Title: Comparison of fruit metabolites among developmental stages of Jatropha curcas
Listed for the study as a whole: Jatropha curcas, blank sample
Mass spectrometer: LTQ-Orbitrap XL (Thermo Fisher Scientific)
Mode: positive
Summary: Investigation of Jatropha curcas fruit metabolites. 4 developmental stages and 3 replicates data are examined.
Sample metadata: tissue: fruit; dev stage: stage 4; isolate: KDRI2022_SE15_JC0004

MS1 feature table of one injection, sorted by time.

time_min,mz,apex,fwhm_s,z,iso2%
9.25,119.107,9.0e4,157,-,-
9.28,172.060,9.2e4,18,-,-
9.31,235.175,5.1e4,23,-,-
9.34,1147.758,1.7e5,28,-,-
9.34,351.014,1.1e5,28,-,-
9.34,397.056,1.0e5,28,-,-
9.37,819.416,1.0e5,38,-,-
9.37,612.607,9.2e4,33,3,-
9.37,610.211,4.3e4,26,1,87
9.40,309.022,1.6e5,26,-,-
9.40,207.134,7.2e4,26,-,-
9.40,195.063,6.5e4,19,-,-
9.40,553.261,5.1e4,26,-,-
9.43,1146.755,2.5e5,30,-,-
9.43,218.060,1.2e5,28,-,-
9.43,1123.678,8.6e4,30,-,-
9.43,102.013,5.2e4,26,-,-
9.43,125.986,5.0e4,24,-,-
9.43,235.174,4.6e4,11,-,-
9.43,1140.656,4.4e4,26,-,-
9.47,177.034,4.0e5,30,-,-
9.47,127.039,3.6e5,11,-,-
9.47,204.027,9.3e4,24,-,-
9.47,141.959,7.6e4,28,-,-
9.47,223.058,6.6e4,19,-,-
9.47,251.034,6.3e4,21,-,-
9.47,1148.761,6.1e4,31,-,-
9.47,132.004,5.5e4,28,-,-
9.47,120.024,4.9e4,26,-,-
9.47,204.992,4.9e4,24,-,-
9.47,143.040,4.8e4,26,-,-
9.47,181.011,4.7e4,19,-,-
9.47,237.091,4.4e4,31,-,-
9.47,162.071,4.4e4,21,-,-
9.50,134.987,1.8e5,28,-,-
9.50,201.993,1.3e5,28,-,-
9.50,130.008,1.3e5,30,-,-
9.50,444.171,8.0e4,11,-,-
9.50,221.024,7.9e4,22,-,-
9.50,182.985,7.3e4,21,-,-
9.50,199.029,5.7e4,26,-,-
9.50,179.013,5.6e4,26,-,-
9.50,251.160,5.4e4,15,-,-
9.50,106.992,4.9e4,19,-,-
9.50,312.980,4.5e4,26,-,-
9.53,146.092,2.1e5,10,-,-
9.53,136.060,2.0e5,15,-,-
9.53,607.208,8.2e4,10,-,-
9.53,176.032,7.1e4,24,-,-
9.53,624.235,6.0e4,10,-,-
9.56,348.070,3.7e5,8,-,-
9.56,356.119,1.9e5,8,-,-
9.56,177.039,1.9e5,8,-,-
9.56,339.092,1.0e5,8,-,-
9.56,1139.652,7.1e4,22,-,-
9.56,219.134,7.1e4,9,-,-
9.56,162.113,7.1e4,9,-,-
9.56,1124.682,5.9e4,31,-,-
9.59,218.102,4.1e5,7,-,-
9.59,127.039,3.2e5,14,-,-
9.59,137.059,3.1e5,5,-,-
9.59,263.087,1.9e5,7,-,-
9.59,725.235,1.7e5,9,-,-
9.59,286.150,1.6e5,7,-,-
9.59,269.123,1.4e5,7,-,-
9.59,220.118,1.4e5,7,-,-
9.59,192.087,1.1e5,7,-,-
9.59,307.024,1.1e5,6,-,-
9.59,222.097,1.1e5,7,-,-
9.59,256.139,1.0e5,7,-,-
9.59,239.113,7.4e4,5,-,-
9.59,129.055,6.0e4,13,-,-
9.59,159.113,5.6e4,9,-,-
9.59,354.140,5.4e4,7,-,-
9.62,135.065,5.0e5,7,-,-
9.62,247.129,2.4e5,5,-,-
9.62,117.055,1.8e5,11,-,-
9.62,189.124,1.6e5,7,-,-
9.62,206.066,1.5e5,20,-,-
9.62,136.064,1.2e5,5,-,-
9.62,124.039,1.1e5,7,-,-
9.62,102.055,1.0e5,11,-,-
9.62,328.089,9.5e4,7,-,-
9.62,107.070,9.0e4,15,-,-
9.62,227.016,7.7e4,11,-,-
9.62,147.065,7.6e4,11,-,-
9.62,174.076,6.3e4,9,-,-
9.62,187.108,6.2e4,9,-,-
9.62,309.118,4.7e4,9,-,-
9.65,139.050,3.9e5,7,-,-
9.65,187.024,2.9e5,7,-,-
9.65,242.990,2.0e5,7,-,-
9.65,250.092,1.3e5,5,-,-
9.65,210.064,1.2e5,16,-,-
9.65,350.181,1.1e5,7,-,-
9.65,205.034,1.1e5,5,-,-
9.65,314.021,1.1e5,5,-,-
9.65,160.061,7.6e4,11,-,-
9.65,113.023,7.5e4,11,-,-
9.65,176.128,5.1e4,7,-,-
